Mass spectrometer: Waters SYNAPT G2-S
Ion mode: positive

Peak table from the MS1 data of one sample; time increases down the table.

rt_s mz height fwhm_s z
327 136.931 4.7e2 13 -
327 144.081 2.8e2 9 -
327 277.103 2.3e2 4 -
327 138.990 1.4e2 13 -
327 250.954 1.3e2 14 -
327 144.992 8.3e1 9 -
329 112.956 3.6e2 11 -
329 183.112 2.7e2 7 -
329 116.976 2.4e2 6 -
330 161.012 2.6e2 6 -
330 197.129 2.2e2 10 -
330 217.859 1.8e2 16 -
330 347.813 1.7e2 8 -
330 135.045 1.2e2 6 -
330 223.908 1.1e2 5 -
331 275.888 1.7e2 5 -
331 158.959 1.1e2 4 -
331 114.971 2.7e2 8 -
331 413.266 2.3e2 7 -
331 145.035 1.9e2 20 -
331 140.995 1.5e2 6 -
331 281.099 1.2e2 9 -
331 186.900 1.1e2 5 -
332 111.968 4.0e2 9 -
332 184.884 3.0e2 7 -
332 428.035 3.0e2 8 -
332 140.962 1.8e2 13 -
332 105.033 1.4e2 7 -
332 242.885 1.4e2 10 -
333 258.886 3.1e2 29 -
333 225.109 1.7e2 10 -
333 92.967 1.2e2 4 -
333 290.854 1.2e2 5 -
333 296.901 1.1e2 7 -
333 191.143 1.6e2 4 -
333 159.059 1.6e2 8 -
333 130.007 1.4e2 2 -
333 161.095 1.3e2 6 -
333 193.907 9.4e1 10 -
334 344.580 1.9e2 14 -
334 597.674 1.4e2 4 -
334 187.127 1.2e2 10 -
334 171.147 1.2e2 4 -
334 215.122 1.2e2 4 -
335 172.977 3.2e2 4 -
335 181.932 3.1e2 22 -
335 241.885 1.8e2 6 -
335 262.856 1.4e2 15 -
335 195.121 8.9e1 5 -
335 142.966 3.4e2 15 -
335 114.091 2.7e2 18 -
335 395.675 1.5e2 3 -
335 93.975 8.3e1 6 -
336 363.554 3.5e2 3 -
336 142.962 2.5e2 5 -
336 215.088 2.0e2 4 -
336 125.988 1.9e2 7 -
336 199.179 1.7e2 8 -
337 279.864 2.5e2 17 -
337 247.889 2.3e2 8 -
337 127.980 2.2e2 7 -
337 371.034 2.2e2 6 -
337 98.972 1.9e2 10 -
337 309.936 8.4e1 4 -
337 135.991 2.4e2 10 -
337 183.921 2.3e2 6 -
338 137.964 4.4e2 4 -
338 158.098 4.0e2 5 -
338 184.885 2.6e2 7 -
338 261.906 1.8e2 12 -
338 90.977 1.7e2 6 -
338 168.065 9.7e1 6 -
338 357.838 1.3e2 4 -
339 231.119 2.4e2 7 -
339 171.147 2.2e2 7 -
339 223.906 1.0e2 5 -
340 95.973 1.9e2 10 -
340 194.939 1.8e2 5 -
340 321.130 1.0e2 8 -
340 348.071 2.8e2 11 -
340 190.936 2.1e2 8 -
340 115.965 2.0e2 8 -
340 138.963 1.0e2 7 -
340 166.958 6.1e1 4 -
342 182.962 4.4e2 5 -
342 114.967 3.1e2 25 -
342 152.057 2.2e2 12 -
342 179.918 1.6e2 5 -
342 133.085 1.5e2 9 -
342 371.537 1.2e2 8 -
342 126.987 1.0e2 19 -
343 268.908 3.3e2 5 -
343 283.174 2.2e2 7 -
343 217.859 1.8e2 8 -
343 130.007 1.7e2 22 -
344 144.982 2.0e2 8 -
344 222.958 1.7e2 9 -
344 236.940 1.4e2 5 -
344 229.140 1.3e2 5 -
344 185.884 1.3e2 5 -
